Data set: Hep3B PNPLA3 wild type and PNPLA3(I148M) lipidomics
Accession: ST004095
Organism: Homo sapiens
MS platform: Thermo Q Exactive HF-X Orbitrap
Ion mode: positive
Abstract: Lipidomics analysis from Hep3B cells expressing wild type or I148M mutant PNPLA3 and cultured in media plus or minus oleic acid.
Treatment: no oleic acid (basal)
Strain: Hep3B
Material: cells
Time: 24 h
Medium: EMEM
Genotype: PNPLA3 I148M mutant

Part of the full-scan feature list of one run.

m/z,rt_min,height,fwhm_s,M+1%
862.625,10.48,2.5e6,8,52
708.610,10.48,1.4e6,15,-
690.541,10.48,1.3e6,13,-
884.608,10.48,1.0e6,13,-
684.611,10.48,9.8e5,14,-
573.488,10.48,8.7e5,10,-
536.504,10.48,7.9e5,6,-
849.549,10.48,7.3e5,7,-
1050.695,10.48,6.5e5,6,71
911.564,10.48,6.2e5,9,-
750.564,10.50,6.3e6,13,48
755.558,10.50,3.0e6,6,-
928.591,10.50,2.4e6,9,50
647.646,10.50,7.9e5,11,-
709.690,10.50,5.8e5,8,-
835.588,10.51,1.1e6,34,-
909.544,10.51,8.5e5,7,-
800.590,10.51,7.4e5,11,-
821.589,10.53,8.6e5,7,-
1531.092,10.53,7.7e5,7,-
740.556,10.53,7.3e5,6,-
214.356,10.54,1.3e6,8,-
859.603,10.54,1.2e6,8,-
1500.101,10.56,9.4e5,10,94
748.511,10.57,3.7e6,14,-
808.509,10.57,7.0e5,7,-
613.519,10.59,4.4e6,6,42
742.530,10.59,2.7e6,15,36
1478.113,10.59,1.6e6,9,136
791.542,10.59,1.2e6,12,-
890.575,10.60,6.1e6,6,51
1459.120,10.60,2.3e6,7,63
916.590,10.60,2.2e6,6,64
873.550,10.60,2.1e6,5,-
1434.108,10.60,1.9e6,8,70
1455.090,10.60,1.5e6,6,101
611.503,10.60,1.2e6,7,-
1449.125,10.60,1.1e6,7,-
1421.106,10.60,1.0e6,4,88
709.583,10.60,9.4e5,12,-
685.567,10.62,3.3e6,10,-
1428.124,10.62,2.9e6,7,105
639.533,10.62,1.7e6,12,-
899.566,10.62,8.2e5,4,-
709.058,10.63,7.2e6,8,-
698.153,10.63,7.1e6,8,-
699.146,10.63,3.1e6,8,-
710.073,10.63,3.1e6,8,-
1467.100,10.63,1.6e6,10,87
722.547,10.63,1.5e6,8,100
1076.841,10.63,1.2e6,4,122
1484.121,10.63,1.1e6,5,-
1066.852,10.63,1.0e6,5,-
1443.092,10.63,9.9e5,8,-
728.567,10.63,8.7e5,4,-
1433.103,10.65,2.0e6,9,-
793.542,10.65,7.8e5,7,-
703.481,10.66,3.3e6,11,-
1485.135,10.66,1.8e6,10,68
703.420,10.66,1.6e6,9,-
703.516,10.67,5.6e6,18,-
1445.127,10.67,5.2e6,5,68
668.617,10.67,2.3e6,12,-
686.569,10.67,1.4e6,10,-
391.777,10.67,1.2e6,10,-
569.542,10.69,3.4e6,7,-
749.515,10.69,2.0e6,13,-
563.504,10.69,1.5e6,10,-
594.486,10.69,8.9e5,7,-
536.504,10.71,7.3e6,6,45
776.581,10.71,4.5e6,8,46
376.395,10.71,3.5e6,4,-
702.652,10.71,3.3e6,10,-
661.529,10.71,3.1e6,4,-
1548.122,10.71,2.4e6,4,73
908.616,10.71,2.3e6,11,82
836.544,10.71,2.0e6,6,-
1537.103,10.71,1.3e6,7,-
201.894,10.71,9.6e5,5,-
1409.104,10.72,5.2e6,7,88
1562.114,10.72,1.7e6,6,104
850.604,10.72,1.6e6,7,84
1588.127,10.72,1.6e6,6,100
201.644,10.72,1.4e6,9,-
814.318,10.72,1.3e6,6,-
1576.128,10.72,1.2e6,5,-
365.305,10.72,1.0e6,15,-
667.613,10.73,5.3e6,10,-
813.300,10.73,2.6e6,8,-
799.919,10.73,2.5e6,9,-
729.660,10.73,2.0e6,9,-
201.638,10.73,1.6e6,9,-
800.912,10.73,1.2e6,8,-
201.890,10.73,1.1e6,5,-
783.531,10.73,1.0e6,8,-
1638.145,10.75,4.0e6,5,89
844.526,10.75,3.3e6,7,60
274.274,10.75,1.5e6,4,-
665.654,10.76,4.6e6,10,61
1488.098,10.76,3.7e6,12,-
854.566,10.78,6.2e6,11,51
701.083,10.78,4.8e6,11,-
1462.082,10.78,2.8e6,12,67
1436.062,10.78,2.2e6,5,-
1486.081,10.78,1.5e6,4,-
1081.285,10.78,1.2e6,4,126
737.640,10.79,4.1e6,10,-
760.628,10.79,3.8e6,9,54
702.075,10.79,2.0e6,10,-
1444.176,10.79,1.9e6,6,-
1640.152,10.79,1.5e6,8,-
858.599,10.81,4.0e6,11,46
1424.064,10.81,2.3e6,7,77
712.545,10.81,2.2e6,8,54
1474.069,10.81,1.7e6,9,-
739.611,10.81,1.5e6,7,-
729.485,10.81,1.2e6,6,-
744.495,10.82,7.7e6,10,45
712.054,10.82,4.5e6,10,-
1489.100,10.82,3.1e6,17,-
713.071,10.82,1.9e6,9,-
1487.080,10.82,1.7e6,8,-
1434.049,10.82,1.5e6,6,113
722.553,10.84,2.9e6,4,-
706.874,10.84,2.3e6,8,-
1437.068,10.84,2.1e6,7,-
1566.135,10.87,2.0e6,5,-
1570.082,10.87,1.9e6,5,83
786.502,10.88,5.4e6,5,34
1596.100,10.88,1.6e6,5,-
770.508,10.90,4.8e6,5,49
821.588,10.90,2.1e6,11,-
520.509,10.91,3.4e6,6,-
878.572,10.91,2.2e6,3,-
1572.091,10.91,1.7e6,6,-
1518.046,10.91,1.5e6,5,-
682.560,10.93,7.7e6,6,40
795.573,10.93,4.8e6,7,-
601.519,10.93,2.2e6,4,-
820.585,10.94,4.5e6,9,-
1476.090,10.94,2.5e6,9,-
727.782,10.96,5.1e6,8,-
739.401,10.96,5.0e6,7,-
732.914,10.97,5.9e6,12,-
214.353,10.97,4.6e6,34,-
904.588,10.97,2.8e6,12,-
732.194,10.98,4.5e6,12,55
664.491,10.98,3.2e6,7,-
1464.994,10.98,1.9e6,9,-
732.929,11.00,3.7e6,16,-
302.791,11.00,2.1e6,40,-
650.522,11.01,5.5e6,9,-
1580.066,11.01,4.0e6,8,106
627.534,11.01,2.9e6,10,-
1548.099,11.04,7.1e6,9,117
1572.099,11.06,5.4e6,6,101
651.535,11.07,7.3e6,5,57
911.564,11.07,3.3e6,4,-
732.696,11.07,3.1e6,7,-
760.616,11.08,1.8e6,7,-
733.435,11.10,2.1e6,6,-
804.549,11.11,6.7e6,10,55
214.350,11.11,4.5e6,17,-
884.614,11.11,3.9e6,10,67
1494.126,11.11,2.1e6,9,-
782.981,11.11,1.7e6,4,-
1519.137,11.13,1.7e6,10,-
731.538,11.13,1.3e6,14,-
1543.142,11.14,4.2e6,13,-
1646.128,11.14,1.3e6,11,-
1590.148,11.16,5.3e6,11,90
752.523,11.16,4.6e6,6,55
779.540,11.16,2.5e6,6,-
732.673,11.17,2.9e6,7,-
789.008,11.17,2.8e6,12,-
732.412,11.17,2.2e6,10,-
1596.111,11.19,4.1e6,7,-
776.207,11.19,2.9e6,13,-
686.628,11.19,1.8e6,10,-
863.563,11.20,7.7e6,10,53
830.568,11.20,2.7e6,12,-
801.907,11.20,1.7e6,8,-
1406.022,11.22,2.6e6,4,-
815.343,11.22,1.5e6,7,-
1593.155,11.22,1.2e6,7,-
862.557,11.23,3.7e6,8,-
1430.020,11.23,2.9e6,11,103
1476.088,11.23,2.6e6,16,-
1645.122,11.23,2.5e6,10,-
1616.160,11.23,2.3e6,4,104
748.547,11.23,1.7e6,5,-
651.534,11.24,5.6e6,7,47
1569.087,11.24,3.3e6,9,69
1553.060,11.24,2.6e6,7,76
738.505,11.24,2.4e6,6,-
202.143,11.24,1.2e6,8,-
202.147,11.24,9.6e5,7,-
1594.105,11.26,2.2e6,5,153
1548.101,11.27,5.5e6,10,-
732.698,11.27,1.3e6,5,-
